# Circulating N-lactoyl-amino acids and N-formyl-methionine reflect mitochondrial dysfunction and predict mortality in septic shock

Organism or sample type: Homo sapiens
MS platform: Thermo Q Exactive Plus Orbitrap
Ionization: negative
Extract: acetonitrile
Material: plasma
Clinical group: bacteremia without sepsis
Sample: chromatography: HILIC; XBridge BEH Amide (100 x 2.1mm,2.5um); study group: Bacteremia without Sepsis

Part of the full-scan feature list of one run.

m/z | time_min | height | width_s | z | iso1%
122.036 | 2.56 | 5.3e4 | 14 | - | -
247.045 | 2.56 | 5.0e4 | 8 | - | -
85.066 | 2.56 | 4.5e4 | 17 | - | -
187.061 | 2.56 | 4.5e4 | 23 | - | -
285.207 | 2.56 | 4.2e4 | 18 | - | -
185.013 | 2.56 | 4.2e4 | 9 | - | -
227.016 | 2.56 | 4.2e4 | 8 | - | -
112.015 | 2.56 | 4.2e4 | 18 | - | -
166.051 | 2.56 | 4.0e4 | 20 | - | -
220.887 | 2.56 | 3.8e4 | 55 | - | -
196.025 | 2.56 | 3.7e4 | 10 | - | -
139.007 | 2.56 | 3.7e4 | 10 | - | -
201.077 | 2.56 | 3.6e4 | 18 | - | -
287.089 | 2.56 | 3.6e4 | 9 | - | -
159.030 | 2.56 | 3.6e4 | 14 | - | -
77.970 | 2.56 | 3.3e4 | 9 | - | -
187.038 | 2.56 | 3.3e4 | 10 | - | -
230.103 | 2.56 | 3.2e4 | 13 | - | -
314.097 | 2.56 | 3.2e4 | 11 | - | -
276.943 | 2.56 | 3.2e4 | 5 | - | -
141.056 | 2.56 | 2.9e4 | 19 | - | -
180.067 | 2.56 | 2.9e4 | 6 | - | -
113.024 | 2.58 | 7.9e5 | 21 | - | -
76.970 | 2.58 | 5.1e5 | 10 | - | -
196.994 | 2.58 | 3.8e5 | 11 | - | -
176.984 | 2.58 | 3.5e5 | 10 | - | -
99.007 | 2.58 | 3.2e5 | 14 | - | -
209.046 | 2.58 | 3.1e5 | 13 | 1 | 12
446.291 | 2.58 | 3.0e5 | 13 | 1 | 27
154.947 | 2.58 | 2.9e5 | 9 | - | -
103.015 | 2.58 | 2.8e5 | 8 | - | -
181.009 | 2.58 | 2.3e5 | 11 | - | -
195.066 | 2.58 | 2.3e5 | 10 | - | -
173.957 | 2.58 | 2.1e5 | 10 | 1 | 17
95.980 | 2.58 | 1.9e5 | 11 | - | -
134.973 | 2.58 | 1.8e5 | 10 | - | -
206.082 | 2.58 | 1.7e5 | 14 | 1 | 20
192.067 | 2.58 | 1.6e5 | 14 | - | -
232.979 | 2.58 | 1.6e5 | 9 | - | -
170.082 | 2.58 | 1.6e5 | 11 | - | -
174.955 | 2.58 | 1.4e5 | 11 | - | -
96.978 | 2.58 | 1.3e5 | 10 | - | -
254.961 | 2.58 | 1.3e5 | 10 | - | -
157.051 | 2.58 | 1.2e5 | 14 | - | -
471.242 | 2.58 | 1.0e5 | 14 | 1 | 31
106.059 | 2.58 | 9.7e4 | 11 | - | -
172.098 | 2.58 | 9.5e4 | 14 | - | -
156.955 | 2.58 | 8.9e4 | 11 | - | -
232.925 | 2.58 | 8.4e4 | 9 | - | -
166.984 | 2.58 | 8.2e4 | 23 | - | -
204.913 | 2.58 | 8.0e4 | 18 | - | -
195.114 | 2.58 | 7.1e4 | 9 | - | -
120.017 | 2.58 | 6.9e4 | 9 | - | -
169.087 | 2.58 | 6.7e4 | 11 | - | -
265.108 | 2.58 | 6.5e4 | 11 | - | -
159.010 | 2.58 | 6.0e4 | 11 | - | -
223.020 | 2.58 | 5.8e4 | 11 | - | -
138.020 | 2.58 | 5.6e4 | 13 | - | -
163.040 | 2.58 | 5.2e4 | 11 | - | -
187.098 | 2.58 | 4.9e4 | 26 | - | -
194.940 | 2.58 | 4.8e4 | 9 | - | -
406.072 | 2.58 | 4.7e4 | 14 | - | -
208.062 | 2.58 | 4.7e4 | 13 | - | -
122.968 | 2.58 | 4.6e4 | 21 | - | -
185.046 | 2.58 | 4.3e4 | 13 | - | -
227.093 | 2.58 | 3.9e4 | 14 | - | -
197.994 | 2.58 | 3.7e4 | 10 | - | -
157.989 | 2.58 | 3.6e4 | 9 | - | -
261.044 | 2.58 | 3.5e4 | 6 | - | -
96.985 | 2.58 | 3.5e4 | 8 | - | -
511.218 | 2.58 | 3.5e4 | 21 | - | -
328.985 | 2.58 | 3.3e4 | 38 | - | -
135.012 | 2.58 | 3.2e4 | 10 | - | -
192.958 | 2.58 | 3.1e4 | 9 | - | -
258.987 | 2.58 | 3.1e4 | 6 | - | -
263.013 | 2.58 | 3.0e4 | 5 | - | -
73.030 | 2.60 | 5.5e5 | 61 | - | -
204.971 | 2.60 | 2.5e5 | 19 | - | -
117.929 | 2.60 | 2.1e5 | 18 | - | -
293.176 | 2.60 | 2.0e5 | 28 | 1 | 17
147.030 | 2.60 | 1.9e5 | 18 | - | -
226.054 | 2.60 | 1.7e5 | 11 | - | -
246.981 | 2.60 | 1.7e5 | 9 | - | -
327.033 | 2.60 | 1.4e5 | 23 | 1 | 21
188.939 | 2.60 | 1.4e5 | 15 | - | -
90.016 | 2.60 | 1.2e5 | 4 | - | -
198.966 | 2.60 | 1.0e5 | 10 | - | -
199.098 | 2.60 | 1.0e5 | 14 | - | -
158.950 | 2.60 | 1.0e5 | 10 | - | -
182.032 | 2.60 | 9.9e4 | 21 | - | -
202.109 | 2.60 | 9.8e4 | 13 | - | -
114.934 | 2.60 | 9.3e4 | 15 | - | -
100.986 | 2.60 | 9.2e4 | 42 | - | -
270.943 | 2.60 | 9.0e4 | 19 | - | -
102.020 | 2.60 | 8.3e4 | 14 | - | -
193.051 | 2.60 | 8.0e4 | 11 | - | -
159.066 | 2.60 | 8.0e4 | 14 | - | -
200.986 | 2.60 | 7.3e4 | 10 | - | -
286.974 | 2.60 | 6.7e4 | 15 | - | -
283.192 | 2.60 | 6.5e4 | 11 | - | -
514.284 | 2.60 | 6.4e4 | 10 | - | -
201.113 | 2.60 | 6.4e4 | 13 | - | -
199.007 | 2.60 | 6.4e4 | 14 | - | -
389.092 | 2.60 | 6.3e4 | 9 | - | -
286.917 | 2.60 | 5.6e4 | 10 | - | -
162.960 | 2.60 | 5.6e4 | 19 | - | -
575.230 | 2.60 | 5.3e4 | 16 | - | -
262.955 | 2.60 | 5.3e4 | 13 | - | -
156.001 | 2.60 | 5.2e4 | 61 | - | -
521.276 | 2.60 | 4.9e4 | 20 | - | -
310.935 | 2.60 | 4.7e4 | 16 | - | -
160.025 | 2.60 | 4.4e4 | 11 | - | -
180.952 | 2.60 | 4.2e4 | 13 | - | -
225.077 | 2.60 | 4.1e4 | 9 | - | -
242.104 | 2.60 | 4.1e4 | 16 | - | -
302.948 | 2.60 | 3.8e4 | 6 | - | -
140.035 | 2.60 | 3.3e4 | 30 | - | -
244.906 | 2.60 | 3.2e4 | 18 | - | -
128.072 | 2.60 | 3.2e4 | 24 | - | -
81.991 | 2.60 | 3.2e4 | 13 | - | -
168.067 | 2.60 | 3.1e4 | 24 | - | -
175.061 | 2.60 | 3.1e4 | 10 | - | -
227.129 | 2.60 | 3.0e4 | 21 | - | -
223.098 | 2.60 | 3.0e4 | 21 | - | -
775.679 | 2.60 | 2.9e4 | 16 | - | -
553.248 | 2.62 | 4.9e5 | 28 | 1 | 32
189.113 | 2.62 | 2.5e5 | 13 | 1 | 8
154.062 | 2.62 | 1.2e5 | 19 | - | -
230.049 | 2.62 | 1.1e5 | 11 | - | -
265.144 | 2.62 | 9.8e4 | 10 | - | -
220.945 | 2.62 | 8.8e4 | 18 | - | -
228.932 | 2.62 | 6.7e4 | 18 | - | -
137.024 | 2.62 | 6.6e4 | 38 | - | -
115.944 | 2.62 | 6.6e4 | 11 | - | -
214.145 | 2.62 | 6.2e4 | 13 | - | -
253.108 | 2.62 | 6.0e4 | 10 | - | -
237.062 | 2.62 | 5.6e4 | 21 | - | -
363.254 | 2.62 | 5.3e4 | 11 | - | -
144.067 | 2.62 | 4.9e4 | 23 | - | -
526.284 | 2.62 | 4.7e4 | 9 | - | -
358.087 | 2.62 | 4.5e4 | 11 | - | -
499.292 | 2.62 | 3.7e4 | 16 | - | -
241.120 | 2.62 | 3.7e4 | 15 | - | -
137.987 | 2.62 | 3.3e4 | 14 | - | -
162.023 | 2.62 | 3.1e4 | 5 | - | -
297.171 | 2.62 | 2.9e4 | 24 | - | -
118.041 | 2.64 | 5.8e5 | 9 | 1 | 6
71.014 | 2.64 | 1.7e5 | 11 | - | -
112.004 | 2.64 | 1.4e5 | 10 | - | -
180.034 | 2.64 | 1.2e5 | 11 | - | -
570.341 | 2.64 | 8.4e4 | 30 | 1 | 36
281.051 | 2.64 | 8.0e4 | 10 | - | -
171.066 | 2.64 | 7.5e4 | 21 | - | -
142.996 | 2.64 | 6.6e4 | 19 | - | -
164.002 | 2.64 | 6.3e4 | 23 | - | -
118.927 | 2.64 | 5.2e4 | 18 | - | -
154.051 | 2.64 | 4.3e4 | 11 | - | -
185.082 | 2.64 | 4.0e4 | 18 | - | -
226.066 | 2.64 | 3.2e4 | 11 | - | -
103.022 | 2.64 | 3.0e4 | 10 | - | -
137.036 | 2.66 | 5.2e5 | 11 | 1 | 10
131.035 | 2.66 | 3.5e5 | 20 | - | -
136.052 | 2.66 | 2.7e5 | 19 | - | -
190.994 | 2.66 | 1.7e5 | 28 | - | -
143.035 | 2.66 | 1.5e5 | 19 | - | -
173.082 | 2.66 | 1.2e5 | 13 | - | -
89.043 | 2.66 | 1.1e5 | 18 | - | -
287.072 | 2.66 | 7.1e4 | 8 | - | -
198.065 | 2.66 | 5.9e4 | 13 | - | -
234.048 | 2.66 | 5.6e4 | 23 | - | -
121.033 | 2.66 | 5.4e4 | 18 | - | -
114.028 | 2.66 | 5.4e4 | 28 | - | -
216.033 | 2.66 | 4.8e4 | 10 | - | -
158.046 | 2.66 | 4.7e4 | 14 | - | -
210.932 | 2.66 | 4.7e4 | 19 | - | -
192.973 | 2.66 | 4.3e4 | 8 | - | -
214.955 | 2.66 | 4.2e4 | 25 | - | -
143.024 | 2.66 | 4.1e4 | 13 | - | -
99.926 | 2.66 | 3.8e4 | 23 | - | -
126.031 | 2.66 | 3.1e4 | 50 | - | -
261.088 | 2.66 | 3.0e4 | 14 | - | -
290.971 | 2.66 | 2.9e4 | 5 | - | -
219.037 | 2.68 | 7.3e5 | 13 | - | -
221.035 | 2.68 | 2.0e5 | 14 | - | -
183.061 | 2.68 | 1.4e5 | 18 | - | -
208.935 | 2.68 | 1.2e5 | 20 | - | -
194.004 | 2.68 | 1.1e5 | 29 | - | -
244.119 | 2.68 | 1.0e5 | 13 | - | -
194.906 | 2.68 | 9.4e4 | 37 | - | -
148.983 | 2.68 | 7.4e4 | 28 | - | -
265.057 | 2.68 | 6.2e4 | 19 | - | -
161.056 | 2.68 | 6.1e4 | 13 | - | -
530.310 | 2.68 | 5.7e4 | 23 | - | -
105.019 | 2.68 | 5.4e4 | 18 | - | -
114.056 | 2.68 | 5.0e4 | 13 | - | -
268.067 | 2.68 | 4.8e4 | 18 | - | -
274.976 | 2.68 | 4.7e4 | 16 | - | -
243.082 | 2.68 | 4.6e4 | 19 | - | -
155.006 | 2.68 | 4.0e4 | 21 | - | -
206.968 | 2.68 | 3.8e4 | 25 | - | -
116.063 | 2.68 | 3.6e4 | 15 | - | -
497.276 | 2.68 | 3.2e4 | 20 | - | -
96.970 | 2.71 | 2.7e5 | 13 | - | -
84.009 | 2.71 | 1.8e5 | 51 | - | -
130.011 | 2.71 | 1.3e5 | 27 | - | -
122.976 | 2.71 | 9.7e4 | 28 | - | -
98.967 | 2.71 | 9.2e4 | 21 | - | -
470.289 | 2.71 | 5.9e4 | 30 | - | -
90.010 | 2.71 | 5.7e4 | 15 | - | -
271.077 | 2.71 | 5.3e4 | 19 | - | -
274.087 | 2.71 | 4.2e4 | 20 | - | -
165.019 | 2.71 | 4.1e4 | 46 | - | -
361.089 | 2.71 | 4.1e4 | 5 | - | -
117.038 | 2.71 | 4.0e4 | 15 | - | -
220.046 | 2.71 | 3.6e4 | 15 | - | -
204.978 | 2.71 | 3.2e4 | 25 | - | -
237.973 | 2.71 | 3.1e4 | 18 | - | -
108.030 | 2.71 | 3.0e4 | 10 | - | -
140.047 | 2.73 | 2.1e5 | 11 | - | -
197.032 | 2.73 | 1.5e5 | 15 | - | -
142.051 | 2.73 | 1.3e5 | 23 | - | -
165.092 | 2.73 | 1.1e5 | 23 | - | -
165.078 | 2.73 | 7.4e4 | 14 | - | -
144.111 | 2.73 | 6.9e4 | 19 | - | -
151.993 | 2.73 | 6.2e4 | 24 | - | -
225.009 | 2.73 | 5.0e4 | 20 | - | -
209.068 | 2.73 | 4.5e4 | 14 | - | -
226.997 | 2.73 | 3.0e4 | 19 | - | -
221.067 | 2.75 | 1.1e5 | 18 | - | -
152.072 | 2.75 | 7.6e4 | 14 | - | -
260.064 | 2.75 | 7.4e4 | 10 | - | -
228.028 | 2.75 | 6.7e4 | 19 | - | -
296.055 | 2.75 | 4.1e4 | 8 | - | -
205.039 | 2.75 | 3.9e4 | 10 | - | -
184.986 | 2.75 | 3.4e4 | 21 | - | -
125.036 | 2.77 | 2.7e5 | 11 | - | -
227.087 | 2.77 | 2.2e5 | 15 | - | -
203.042 | 2.77 | 1.2e5 | 10 | - | -
317.099 | 2.77 | 6.8e4 | 13 | - | -
215.990 | 2.77 | 6.0e4 | 15 | - | -
170.991 | 2.77 | 2.9e4 | 21 | - | -
339.081 | 2.77 | 2.9e4 | 8 | - | -
143.108 | 2.79 | 6.9e5 | 21 | - | -
200.017 | 2.79 | 6.3e5 | 19 | - | -
257.078 | 2.79 | 5.7e5 | 13 | 1 | 12
128.035 | 2.79 | 2.9e5 | 24 | - | -
167.066 | 2.79 | 2.0e5 | 14 | - | -
221.999 | 2.79 | 1.5e5 | 21 | - | -
218.989 | 2.79 | 1.2e5 | 20 | - | -
258.044 | 2.79 | 1.2e5 | 20 | - | -
184.098 | 2.79 | 6.3e4 | 30 | - | -
197.022 | 2.79 | 6.3e4 | 9 | - | -
345.094 | 2.79 | 5.8e4 | 13 | - | -
155.071 | 2.79 | 3.8e4 | 39 | - | -
211.056 | 2.79 | 3.4e4 | 10 | - | -
289.221 | 2.79 | 3.2e4 | 11 | - | -
219.001 | 2.79 | 3.0e4 | 14 | - | -
320.074 | 2.81 | 2.4e5 | 10 | - | -
203.027 | 2.81 | 1.9e5 | 19 | - | -
199.038 | 2.81 | 1.1e5 | 11 | - | -
147.977 | 2.81 | 6.8e4 | 21 | - | -
310.015 | 2.81 | 5.2e4 | 19 | - | -
212.981 | 2.81 | 4.7e4 | 18 | - | -
132.020 | 2.81 | 4.4e4 | 87 | - | -
122.025 | 2.81 | 4.3e4 | 28 | - | -
405.265 | 2.81 | 3.5e4 | 24 | - | -
171.986 | 2.81 | 3.4e4 | 18 | - | -
245.231 | 2.81 | 3.3e4 | 13 | - | -
197.007 | 2.83 | 4.7e5 | 19 | 1 | 8
196.048 | 2.83 | 3.0e5 | 11 | - | -
87.012 | 2.83 | 1.8e5 | 16 | - | -
86.970 | 2.83 | 1.5e5 | 24 | - | -
146.966 | 2.83 | 1.2e5 | 22 | - | -
163.061 | 2.83 | 1.0e5 | 11 | - | -
138.023 | 2.83 | 6.1e4 | 11 | - | -
153.042 | 2.83 | 5.7e4 | 14 | - | -
229.002 | 2.83 | 5.4e4 | 20 | - | -
223.082 | 2.83 | 4.8e4 | 9 | - | -
348.104 | 2.83 | 4.7e4 | 13 | - | -
259.043 | 2.83 | 4.3e4 | 10 | - | -
234.963 | 2.83 | 3.7e4 | 13 | - | -
210.088 | 2.83 | 3.7e4 | 9 | - | -
313.025 | 2.83 | 3.5e4 | 16 | - | -
255.082 | 2.83 | 3.5e4 | 5 | - | -
282.048 | 2.83 | 2.9e4 | 16 | - | -
107.025 | 2.83 | 2.9e4 | 30 | - | -
172.022 | 2.85 | 2.6e5 | 24 | - | -
349.242 | 2.85 | 6.1e4 | 21 | - | -
119.068 | 2.85 | 5.4e4 | 21 | - | -
251.077 | 2.85 | 3.8e4 | 10 | - | -
94.005 | 2.85 | 3.2e4 | 30 | - | -
130.041 | 2.85 | 3.2e4 | 29 | - | -
169.012 | 2.87 | 3.4e5 | 25 | - | -
261.074 | 2.87 | 1.4e5 | 20 | - | -
90.022 | 2.87 | 1.3e5 | 18 | - | -
443.146 | 2.87 | 1.3e5 | 20 | 1 | 23
144.967 | 2.87 | 1.0e5 | 20 | - | -
436.136 | 2.87 | 8.9e4 | 8 | - | -
86.982 | 2.87 | 8.1e4 | 6 | - | -
213.133 | 2.87 | 6.3e4 | 20 | - | -
89.990 | 2.87 | 5.9e4 | 6 | - | -
84.029 | 2.87 | 5.1e4 | 25 | - | -
166.949 | 2.87 | 3.5e4 | 15 | - | -
349.091 | 2.87 | 3.5e4 | 11 | - | -
199.059 | 2.87 | 3.3e4 | 18 | - | -
201.020 | 2.87 | 3.2e4 | 15 | - | -
236.010 | 2.89 | 1.9e5 | 19 | - | -
288.049 | 2.89 | 1.1e5 | 10 | - | -
125.024 | 2.89 | 8.7e4 | 24 | - | -
379.091 | 2.89 | 7.1e4 | 11 | - | -
238.007 | 2.89 | 6.3e4 | 19 | - | -
87.013 | 2.89 | 5.7e4 | 23 | - | -
87.037 | 2.89 | 5.5e4 | 20 | - | -
157.050 | 2.89 | 4.0e4 | 8 | - | -
101.981 | 2.89 | 4.0e4 | 22 | - | -
104.026 | 2.89 | 3.5e4 | 90 | - | -
87.001 | 2.89 | 3.2e4 | 21 | - | -
281.124 | 2.89 | 3.1e4 | 10 | - | -
200.033 | 2.91 | 2.9e5 | 18 | 1 | 17
127.001 | 2.91 | 2.4e5 | 32 | 1 | 8
263.029 | 2.91 | 1.7e5 | 18 | - | -
90.010 | 2.91 | 9.1e4 | 49 | - | -
300.040 | 2.91 | 7.7e4 | 21 | - | -
291.059 | 2.91 | 6.4e4 | 11 | - | -
151.997 | 2.91 | 6.1e4 | 24 | - | -
90.048 | 2.91 | 5.2e4 | 14 | - | -
343.078 | 2.91 | 5.1e4 | 18 | - | -
227.054 | 2.91 | 4.0e4 | 16 | - | -
233.155 | 2.91 | 3.8e4 | 25 | - | -
362.119 | 2.91 | 3.4e4 | 15 | - | -
388.075 | 2.91 | 2.9e4 | 6 | - | -
212.129 | 2.94 | 4.7e5 | 20 | - | -
260.054 | 2.94 | 1.0e5 | 18 | - | -
133.051 | 2.96 | 7.0e5 | 24 | 1 | 8
131.071 | 2.96 | 2.7e5 | 24 | - | -
178.043 | 2.96 | 7.3e4 | 15 | - | -
262.033 | 2.96 | 5.3e4 | 16 | - | -
91.040 | 2.96 | 4.2e4 | 10 | - | -
182.082 | 2.96 | 2.9e4 | 15 | - | -
151.061 | 2.98 | 5.4e5 | 10 | 1 | 6
99.009 | 2.98 | 4.5e5 | 31 | 1 | 4
284.089 | 2.98 | 1.6e5 | 11 | 1 | 14
240.025 | 2.98 | 6.6e4 | 16 | - | -
148.070 | 2.98 | 5.1e4 | 27 | - | -
222.937 | 2.98 | 4.9e4 | 28 | - | -
257.992 | 2.98 | 4.2e4 | 18 | - | -
321.096 | 2.98 | 3.6e4 | 16 | - | -
149.082 | 3.00 | 1.3e5 | 10 | - | -
317.066 | 3.00 | 5.8e4 | 10 | - | -
320.066 | 3.00 | 2.9e4 | 6 | - | -
341.110 | 3.02 | 7.4e4 | 10 | - | -
356.099 | 3.02 | 5.1e4 | 18 | - | -
124.002 | 3.06 | 2.5e5 | 83 | - | -
120.057 | 3.06 | 4.0e4 | 28 | - | -
263.054 | 3.06 | 3.4e4 | 9 | - | -
301.011 | 3.06 | 3.2e4 | 8 | - | -
203.033 | 3.06 | 3.1e4 | 6 | - | -
130.051 | 3.06 | 3.1e4 | 11 | - | -
179.046 | 3.08 | 6.7e5 | 9 | - | -
177.040 | 3.08 | 3.1e5 | 16 | - | -
161.046 | 3.08 | 2.7e5 | 42 | - | -
213.002 | 3.08 | 1.4e5 | 11 | - | -
275.997 | 3.08 | 9.1e4 | 13 | - | -
295.005 | 3.08 | 4.4e4 | 5 | - | -
405.029 | 3.08 | 4.1e4 | 10 | - | -
213.997 | 3.08 | 4.0e4 | 10 | - | -
180.926 | 3.08 | 4.0e4 | 25 | - | -
183.986 | 3.08 | 3.6e4 | 13 | - | -
392.060 | 3.08 | 3.2e4 | 15 | - | -
199.023 | 3.08 | 2.9e4 | 13 | - | -
221.067 | 3.11 | 1.5e5 | 10 | - | -
135.012 | 3.11 | 4.1e4 | 8 | - | -
156.965 | 3.11 | 4.1e4 | 24 | - | -
85.005 | 3.13 | 7.3e5 | 8 | - | -
306.058 | 3.13 | 3.6e5 | 8 | 1 | 12
422.121 | 3.13 | 1.8e5 | 7 | - | -
192.990 | 3.13 | 8.4e4 | 7 | - | -
74.962 | 3.13 | 7.6e4 | 28 | - | -
297.051 | 3.13 | 5.6e4 | 21 | - | -
262.620 | 3.13 | 5.1e4 | 19 | - | -
118.970 | 3.13 | 4.6e4 | 31 | - | -
186.056 | 3.13 | 3.7e4 | 7 | - | -
127.004 | 3.13 | 2.9e4 | 20 | - | -
435.089 | 3.15 | 5.7e5 | 6 | 1 | 18
119.947 | 3.15 | 1.9e5 | 6 | - | -
195.087 | 3.15 | 1.5e5 | 10 | - | -
407.281 | 3.15 | 1.3e5 | 24 | - | -
174.978 | 3.15 | 1.0e5 | 4 | - | -
278.990 | 3.15 | 9.8e4 | 8 | - | -
273.993 | 3.15 | 8.6e4 | 10 | - | -
506.265 | 3.15 | 5.8e4 | 5 | - | -
239.009 | 3.15 | 4.7e4 | 6 | - | -
344.208 | 3.15 | 3.1e4 | 8 | - | -
197.808 | 3.17 | 3.1e5 | 15 | - | -
383.047 | 3.17 | 2.7e5 | 6 | - | -
195.811 | 3.17 | 2.5e5 | 15 | - | -
135.066 | 3.17 | 1.8e5 | 6 | - | -
92.026 | 3.17 | 1.2e5 | 40 | - | -
121.944 | 3.17 | 5.8e4 | 6 | - | -
322.988 | 3.17 | 4.8e4 | 6 | - | -
